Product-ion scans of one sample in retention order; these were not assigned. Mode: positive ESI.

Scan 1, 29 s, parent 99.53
Mass	abundance
79.0551	6
80.9456	10
81.0705	27
86.0042	9
88.0048	100
97.0100	25

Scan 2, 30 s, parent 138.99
Mass	abundance
79.0220	9
79.9495	24
83.0497	8
93.0704	10
95.0863	4
97.9600	12
114.9710	9
115.9705	100
116.9724	29
121.0287	35
121.1015	4
128.9869	21

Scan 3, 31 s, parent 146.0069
Mass	abundance
78.0143	10
79.0219	14
86.0042	6
87.0446	39
97.9953	7
107.0004	53
116.0055	100
116.9517	6
118.9676	37
119.9753	5
124.9912	8

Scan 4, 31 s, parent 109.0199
Mass	abundance
76.9989	37
78.0141	16
79.0218	7
81.0342	12
81.0705	14
86.0041	100
95.0092	19

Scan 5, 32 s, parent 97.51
Mass	abundance
76.9989	46
79.0219	8
86.0041	100
95.0094	20

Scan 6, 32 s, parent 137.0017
Mass	abundance
76.9989	17
86.0042	28
95.0094	6
97.9950	6
107.0004	56
116.0056	100
125.0108	6

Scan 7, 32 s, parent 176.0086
Mass	abundance
97.9949	6
107.0004	55
116.0056	100
125.0107	8
137.0017	9
146.0070	14

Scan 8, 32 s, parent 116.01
Mass	abundance
75.0269	21
76.9989	48
79.0219	5
86.0042	100
88.0762	4
92.9485	9
93.0372	22
95.0094	25
97.9950	5
107.0004	32

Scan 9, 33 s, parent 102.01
Mass	abundance
78.9956	11
79.0186	38
82.0122	9
83.0102	100
84.0529	11
85.0285	8
88.0005	89
90.0237	61
91.0015	10
97.0074	42
102.0069	9

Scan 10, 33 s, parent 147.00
Mass	abundance
78.0141	13
79.0219	20
84.9604	11
86.0042	6
107.0004	10
107.9981	18
116.0057	20
117.0034	44
119.0016	19
119.0860	7
123.9645	11
125.9898	12
137.0118	100

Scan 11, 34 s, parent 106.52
Mass	abundance
76.9990	45
79.0218	7
79.0548	15
86.0042	100
95.0093	22

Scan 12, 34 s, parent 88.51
Mass	abundance
76.9989	50
79.0219	8
86.0041	100

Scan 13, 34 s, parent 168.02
Mass	abundance
99.0116	7
108.0169	41
116.9666	6
129.0130	15
130.9820	28
131.0070	6
138.0182	56
144.9976	100

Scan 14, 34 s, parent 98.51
Mass	abundance
76.9990	38
78.0001	4
79.0219	8
81.0704	5
86.0042	100
87.0048	31
95.0094	31

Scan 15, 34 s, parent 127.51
Mass	abundance
76.9990	22
78.0140	6
81.0705	16
83.0861	4
84.9603	14
85.0651	5
85.9640	5
86.0041	38
95.0094	5
97.9952	5
100.0248	4
107.0004	59
109.0653	12
109.1017	23
113.9641	18
116.0056	100
116.9663	11
116.9729	10

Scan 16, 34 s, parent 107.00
Mass	abundance
76.9990	48
79.0219	8
79.0549	23
86.0042	100
95.0094	19
107.0004	5

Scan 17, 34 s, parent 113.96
Mass	abundance
76.9991	7
79.0549	9
86.0042	24
90.9482	100
91.0579	8
95.0091	6
108.9585	7

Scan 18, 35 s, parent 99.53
Mass	abundance
76.9989	56
77.9967	5
79.0220	7
81.0705	20
86.0042	100
87.0019	10
88.0004	6
88.0049	22
95.0093	26
97.0103	6

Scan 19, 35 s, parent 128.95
Mass	abundance
83.0863	7
88.9692	5
99.0117	17
100.0015	4
108.0169	100
111.0806	5
128.9510	43

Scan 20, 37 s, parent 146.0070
Mass	abundance
76.9990	4
79.0218	7
86.0041	7
97.9949	5
107.0004	44
115.9844	5
116.0057	100
116.9521	6
118.9678	19
119.9756	6
125.0108	7
131.9821	6

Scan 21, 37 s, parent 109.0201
Mass	abundance
76.9990	49
79.0219	9
81.0341	13
81.0704	13
86.0041	100
88.0006	7
95.0093	34

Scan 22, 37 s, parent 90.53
Mass	abundance
76.9991	8
78.9955	7
79.0184	100
86.0043	30
88.0006	15
88.0049	83
88.0237	39

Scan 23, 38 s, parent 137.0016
Mass	abundance
76.9989	12
81.0705	7
86.0042	27
95.0093	8
95.0860	6
107.0003	32
116.0056	100
125.0107	8

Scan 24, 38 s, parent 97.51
Mass	abundance
76.9989	46
79.0219	7
86.0041	100
95.0094	19

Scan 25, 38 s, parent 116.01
Mass	abundance
75.0267	47
76.9989	57
79.0219	5
86.0042	100
88.0761	8
93.0372	63
95.0091	16
107.0004	35

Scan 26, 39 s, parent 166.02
Mass	abundance
114.9711	4
128.9867	28
142.9670	12
143.0023	100

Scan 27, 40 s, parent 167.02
Mass	abundance
84.9603	13
115.9703	5
129.9858	27
144.0013	100
149.0235	5

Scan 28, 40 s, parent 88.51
Mass	abundance
76.9989	46
79.0219	6
86.0041	100

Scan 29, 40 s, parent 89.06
Mass	abundance
76.9989	36
77.9999	26
79.0217	9
86.0042	61
87.0049	100
89.0604	4

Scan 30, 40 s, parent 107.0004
Mass	abundance
76.9989	32
79.0219	6
79.0549	74
86.0042	100
91.0548	9
95.0093	33
95.0496	5
105.0704	4

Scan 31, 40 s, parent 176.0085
Mass	abundance
107.0004	62
116.0056	100
125.0111	8
137.0018	6
146.0070	11

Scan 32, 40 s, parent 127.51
Mass	abundance
76.9990	22
80.9457	27
81.0705	35
83.0864	9
84.9603	29
85.0653	6
85.9638	8
86.0042	24
86.9562	8
86.9647	7
86.9933	8
87.8681	4
88.9691	10
98.9562	11
100.0249	22
105.0038	7
107.0003	12
109.0289	6
109.0655	19
109.1015	35
112.9717	10
116.0057	51
116.9662	100
117.9665	12

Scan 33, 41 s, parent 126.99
Mass	abundance
80.9457	24
81.0706	18
84.9605	19
85.0655	9
85.9638	11
86.0041	6
88.9692	13
98.9561	10
107.0005	8
109.0652	9
109.1016	25
112.9714	9
116.0057	15
116.9664	100

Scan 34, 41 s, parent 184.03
Mass	abundance
113.9641	13
114.9664	8
118.9632	9
132.9787	12
141.9584	5
142.9617	7
146.9944	8
158.9945	5
160.0141	5
160.9734	9
161.0095	100

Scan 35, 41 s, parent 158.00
Mass	abundance
78.9977	13
79.0219	29
80.0211	6
80.0253	19
97.0080	28
102.0917	4
106.9924	81
111.9688	5
113.9642	5
116.0055	10
125.0028	100
132.9788	5
134.9745	7
158.0032	5

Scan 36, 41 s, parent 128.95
Mass	abundance
83.0497	3
83.0862	11
87.9451	1
88.9690	15
89.9402	1
90.9481	1
93.0702	1
99.0116	3
100.0016	1
103.9430	1
105.9558	1
108.0169	21
111.0809	9
114.9712	3
116.9665	2
118.9633	1
123.9666	1
128.9510	100

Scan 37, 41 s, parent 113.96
Mass	abundance
79.0549	9
90.9483	100
91.0579	7
96.0812	6
108.9587	7

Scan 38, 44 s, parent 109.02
Mass	abundance
76.9988	47
81.0341	27
81.0705	26
86.0039	100
95.0093	24

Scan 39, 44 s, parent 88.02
Mass	abundance
76.9988	58
77.9885	4
79.0220	11
86.0038	100
88.0224	5

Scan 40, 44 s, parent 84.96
Mass	abundance
81.7406	1
82.4767	2
84.9603	100

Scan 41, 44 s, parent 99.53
Mass	abundance
76.9989	30
79.0549	11
80.9455	14
81.0705	77
83.0862	11
86.0042	65
87.0047	8
88.0048	100
95.0093	14
97.0101	30

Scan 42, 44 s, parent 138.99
Mass	abundance
79.0217	8
79.9495	26
83.0497	5
93.0703	6
97.9597	10
114.9713	8
115.9703	100
116.9723	13
121.0288	19
128.9867	13

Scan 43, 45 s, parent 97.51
Mass	abundance
76.9988	52
79.0220	5
79.0549	4
86.0037	100
90.9484	12
95.0091	30

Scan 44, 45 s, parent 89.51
Mass	abundance
75.4968	4
77.9994	26
87.0046	100

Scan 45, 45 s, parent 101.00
Mass	abundance
82.0116	9
83.0497	100
83.0863	4
84.0892	5
89.0025	21
98.0077	7
101.0038	17

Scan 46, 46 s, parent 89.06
Mass	abundance
77.9994	24
87.0046	100

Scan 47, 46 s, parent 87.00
Mass	abundance
77.9995	100

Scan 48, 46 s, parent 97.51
Mass	abundance
76.9986	56
79.0218	5
79.0550	4
79.9494	5
86.0035	100
88.9530	4
90.9481	13
95.0093	26

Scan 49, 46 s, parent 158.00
Mass	abundance
78.9976	13
97.0081	20
106.9923	90
125.0027	100
158.0033	6

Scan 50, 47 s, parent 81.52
Mass	abundance
79.0184	67
79.0548	100

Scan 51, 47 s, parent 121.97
Mass	abundance
80.9456	73
98.9560	20
116.9664	100

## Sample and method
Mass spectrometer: Q Exactive
Dose: 1 nM
Material: mixture of 137 standard compounds
Method: Q Exactive
Run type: standard
Study: 137 Standarts QE No Background
Tags: Calibration Curve, 137 Standards
